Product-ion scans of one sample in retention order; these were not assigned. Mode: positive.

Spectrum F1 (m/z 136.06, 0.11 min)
59.083 22
61.055 24
82.983 24
84.951 20
89.036 24
89.940 46
95.924 22
107.950 197
117.935 999
119.974 57

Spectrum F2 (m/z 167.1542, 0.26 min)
112.112 5
119.974 7
122.096 31
124.112 10
126.128 77
138.115 8
139.123 153
150.128 5
152.131 7
167.154 999

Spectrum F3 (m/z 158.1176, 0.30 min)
72.081 22
100.076 26
113.060 105
114.091 425
140.107 999
141.091 21

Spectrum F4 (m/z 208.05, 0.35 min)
57.087 48
64.970 55
99.897 55
119.974 72
136.006 125
142.019 386
150.886 52
152.956 50
178.909 269
184.062 61
188.024 91
196.920 999
206.035 125

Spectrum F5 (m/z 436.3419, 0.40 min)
117.943 36
195.804 49
344.023 39
359.944 43
375.836 59
389.852 61
390.869 51
390.976 41
391.202 66
391.284 999
391.892 37
392.841 70
417.917 362
418.914 144

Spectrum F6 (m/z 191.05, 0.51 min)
98.977 92
100.992 37
116.987 443
119.003 199
126.972 40
129.959 999
144.982 931
145.990 215
146.998 127
147.969 31
162.956 81
162.993 117
175.049 30
175.964 179

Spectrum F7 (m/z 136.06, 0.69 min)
89.940 33
107.950 221
117.935 999
119.974 46

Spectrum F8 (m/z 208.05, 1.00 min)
57.956 42
79.940 39
87.100 46
117.939 42
119.974 125
120.997 46
136.005 92
138.113 44
142.019 371
143.025 48
178.909 255
188.024 98
196.920 999
206.035 69

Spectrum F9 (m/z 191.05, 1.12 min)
98.976 90
100.992 37
116.987 429
119.003 201
126.971 43
126.983 32
129.959 999
144.982 953
145.990 214
146.998 134
147.969 38
162.956 96
162.993 110
175.964 195

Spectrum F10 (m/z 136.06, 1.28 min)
89.940 50
107.950 200
111.926 20
117.935 999
119.974 75

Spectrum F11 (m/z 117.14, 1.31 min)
50.045 51
55.898 57
56.990 70
62.999 63
66.072 53
99.984 170
100.112 999
108.905 51
108.908 53
109.127 64

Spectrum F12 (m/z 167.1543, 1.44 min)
122.096 22
124.112 7
126.128 80
136.005 7
138.115 10
139.123 155
150.128 7
152.131 10
167.154 999

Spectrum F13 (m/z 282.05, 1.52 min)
117.995 77
119.974 126
136.006 122
140.024 86
150.077 999
155.010 51
218.867 54
236.011 237
238.017 157
245.899 52
253.885 98
254.022 183
264.829 63
266.892 384

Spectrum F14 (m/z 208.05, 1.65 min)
76.883 52
82.024 59
117.995 78
119.974 112
120.024 84
136.006 108
136.062 72
142.019 360
144.994 57
178.909 385
188.026 67
190.072 89
196.920 999
197.095 55

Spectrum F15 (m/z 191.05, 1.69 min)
98.977 98
100.992 36
116.987 426
119.003 207
126.971 37
126.983 36
129.959 999
144.982 922
145.990 201
146.998 141
162.956 107
162.993 108
175.049 29
175.964 173

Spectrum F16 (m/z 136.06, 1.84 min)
89.940 56
107.950 199
117.935 999
117.995 21
119.974 65

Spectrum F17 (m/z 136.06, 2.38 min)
89.940 43
107.950 237
117.935 999
117.995 23
119.974 51

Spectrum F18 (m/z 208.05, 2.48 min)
93.891 61
97.127 88
113.842 64
119.974 317
136.006 223
142.019 291
178.909 310
181.956 93
188.025 112
189.865 86
189.925 94
190.072 86
196.920 999
206.035 97

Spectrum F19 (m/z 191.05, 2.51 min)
98.976 80
100.992 39
116.987 440
119.003 203
126.971 38
126.983 32
129.959 999
144.982 940
145.990 259
146.998 136
147.969 31
162.956 101
162.993 116
175.964 184

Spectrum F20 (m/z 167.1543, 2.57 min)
119.974 6
122.096 26
124.112 8
126.128 73
136.006 7
138.115 12
139.123 148
150.127 5
152.131 7
167.154 999

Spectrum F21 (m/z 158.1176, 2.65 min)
100.076 26
112.112 20
113.060 107
114.091 465
119.974 20
140.107 999

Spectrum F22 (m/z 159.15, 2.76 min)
96.961 999
100.956 33
114.091 29
114.972 321
115.979 40
117.935 37
124.967 233
128.951 198
140.107 62
141.111 39

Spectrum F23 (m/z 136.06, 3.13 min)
89.940 55
107.950 224
117.935 999

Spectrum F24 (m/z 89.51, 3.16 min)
62.010 29
68.994 66
71.068 164
72.935 35
73.972 34
77.999 999
78.923 26
81.984 31
82.996 620
87.004 519

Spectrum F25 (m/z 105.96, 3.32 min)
55.934 39
73.945 270
87.944 999
88.076 108

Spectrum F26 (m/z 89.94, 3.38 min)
55.932 21
68.993 158
71.068 56
77.999 999
82.996 667
87.004 464

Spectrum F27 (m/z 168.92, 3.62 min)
105.935 674
119.951 487
119.974 212
120.024 521
123.100 179
123.945 447
124.956 192
125.974 999
127.039 302
127.131 339
139.122 232
140.126 738
149.907 449
150.914 909

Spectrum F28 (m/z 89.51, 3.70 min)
61.966 21
68.994 72
77.001 21
77.999 999
82.996 527
87.004 420

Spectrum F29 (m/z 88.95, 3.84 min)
68.993 138
70.924 21
72.977 20
77.001 41
77.999 999
81.998 40
82.996 485
87.004 556

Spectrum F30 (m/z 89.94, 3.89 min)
68.993 130
77.999 999
82.996 569
87.004 474

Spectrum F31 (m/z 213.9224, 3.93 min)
120.024 39
140.951 114
141.959 52
158.027 98
169.930 29
170.001 33
172.862 98
183.969 83
185.985 28
186.956 51
186.980 35
190.873 40
195.912 999
213.923 605

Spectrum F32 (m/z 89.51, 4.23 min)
52.045 27
59.927 30
60.071 31
62.998 36
67.892 36
68.993 117
72.935 28
77.001 36
77.999 999
82.996 696
87.004 505

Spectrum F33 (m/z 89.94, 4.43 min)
56.075 27
68.993 101
72.935 28
75.053 22
77.999 999
82.996 659
85.098 27
87.004 616

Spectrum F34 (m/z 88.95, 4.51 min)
60.928 32
62.946 34
64.036 28
68.993 78
72.081 62
77.001 51
77.999 999
81.999 64
82.996 528
86.878 30
87.004 491

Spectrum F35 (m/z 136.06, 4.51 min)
89.940 57
107.950 231
117.935 999

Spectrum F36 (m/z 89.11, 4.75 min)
68.993 33
72.081 999
77.999 221
82.996 146
87.004 126

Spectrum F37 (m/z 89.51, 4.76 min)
68.993 55
72.081 999
77.999 363
82.996 212
87.004 171

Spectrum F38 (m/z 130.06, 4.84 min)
72.937 82
74.071 44
88.861 53
96.997 61
99.948 420
111.961 71
112.956 999
113.058 86
113.964 116
122.106 59

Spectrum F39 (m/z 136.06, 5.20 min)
89.940 44
107.950 225
117.935 999

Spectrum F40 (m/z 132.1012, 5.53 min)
65.981 56
86.047 57
88.076 423
89.079 999
90.045 47
95.057 50
115.095 216
116.107 327
120.023 78
125.878 64

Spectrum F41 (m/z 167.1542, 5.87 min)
112.112 6
122.096 23
124.112 11
126.128 87
138.115 8
139.123 188
152.131 7
167.154 999

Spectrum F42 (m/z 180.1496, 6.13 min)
109.076 45
122.096 77
137.107 999
139.123 162
144.035 50
163.123 855
180.150 320

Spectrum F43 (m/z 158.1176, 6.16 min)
72.081 31
100.076 53
113.060 101
114.091 344
140.107 999
141.091 41

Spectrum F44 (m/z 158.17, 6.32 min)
72.081 28
100.076 46
113.060 102
114.091 424
140.107 999
141.091 41

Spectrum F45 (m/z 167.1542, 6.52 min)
112.112 6
122.097 24
124.112 10
126.128 79
138.116 8
139.123 155
152.131 9
167.154 999

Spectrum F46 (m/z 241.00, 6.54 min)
210.930 21
222.959 66
222.993 999
223.977 587
241.003 496

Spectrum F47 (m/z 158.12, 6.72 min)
100.076 33
113.060 109
114.091 394
140.107 999
141.091 27

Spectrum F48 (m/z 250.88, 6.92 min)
90.083 24
132.970 27
180.119 26
203.829 28
226.048 25
231.862 38
232.870 492
233.036 34
242.817 34
250.881 999

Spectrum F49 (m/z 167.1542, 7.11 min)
122.097 21
124.112 7
126.128 69
138.115 10
139.123 152
152.130 7
167.154 999

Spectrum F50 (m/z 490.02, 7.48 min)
145.981 51
198.019 48
241.939 51
278.223 67
360.901 50
370.112 53
400.781 272
413.504 58
444.771 581
444.862 90
445.777 123
462.781 999
471.845 87
474.804 158

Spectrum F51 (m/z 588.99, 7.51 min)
165.968 77
177.795 78
218.212 68
253.160 75
256.830 71
277.132 76
294.142 73
310.922 90
325.176 77
402.776 103
449.920 76
516.748 999
558.889 74
565.727 71

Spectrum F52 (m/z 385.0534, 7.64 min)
298.090 43
304.799 40
340.081 60
341.087 42
348.051 66
366.060 87
366.756 999
366.800 42
367.028 68
367.065 74
367.093 46
367.755 45
368.077 432
377.091 40

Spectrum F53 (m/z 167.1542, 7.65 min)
112.112 8
122.096 22
124.112 6
126.128 87
138.115 9
139.123 171
152.131 8
167.154 999

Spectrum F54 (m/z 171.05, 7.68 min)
66.945 136
69.089 132
73.974 116
82.111 125
84.931 119
111.929 122
127.123 999
127.868 134
130.010 123
138.889 120
145.117 128
152.903 223
156.853 138
166.037 140

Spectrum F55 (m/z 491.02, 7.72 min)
153.062 62
162.185 71
324.384 59
338.213 70
390.789 62
402.778 126
418.772 144
445.827 999
445.955 130
445.980 130
446.768 197
447.776 84
464.776 175
472.692 69

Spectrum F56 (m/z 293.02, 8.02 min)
168.987 71
195.038 999
263.929 46
264.929 25
274.950 164
275.005 707

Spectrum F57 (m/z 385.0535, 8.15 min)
128.073 32
131.846 33
145.920 28
242.842 28
288.896 30
340.015 42
342.860 29
349.081 52
350.066 63
366.756 250
367.064 115
367.093 690
367.893 33
368.076 999

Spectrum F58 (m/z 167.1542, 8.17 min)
112.112 9
122.096 22
124.112 10
126.128 87
138.115 11
139.123 171
152.131 13
167.154 999

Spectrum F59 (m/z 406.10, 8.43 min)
139.974 32
197.935 29
253.812 34
265.999 30
307.982 82
326.869 191
342.889 45
360.901 999
361.042 110
369.939 91
386.785 30
387.948 196
388.825 104
388.881 75

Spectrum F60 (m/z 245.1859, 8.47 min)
100.076 113
100.112 185
117.139 67
128.071 27
209.165 999
210.149 78
227.139 45
227.176 531
228.123 282
228.160 22

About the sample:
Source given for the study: environmental samples
Instrument: LTQ Orbitrap Velos Pro
Study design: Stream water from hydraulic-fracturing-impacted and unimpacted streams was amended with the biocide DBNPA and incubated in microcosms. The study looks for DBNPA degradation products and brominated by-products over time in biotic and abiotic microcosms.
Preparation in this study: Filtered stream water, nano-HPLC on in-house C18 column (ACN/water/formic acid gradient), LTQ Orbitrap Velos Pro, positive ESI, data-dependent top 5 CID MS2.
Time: day 7
Health: hydraulic fracturing unimpacted
Setting: West Elk stream
Microcosm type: biotic
Material: stream water
Treatment: DBNPA biocide
Study: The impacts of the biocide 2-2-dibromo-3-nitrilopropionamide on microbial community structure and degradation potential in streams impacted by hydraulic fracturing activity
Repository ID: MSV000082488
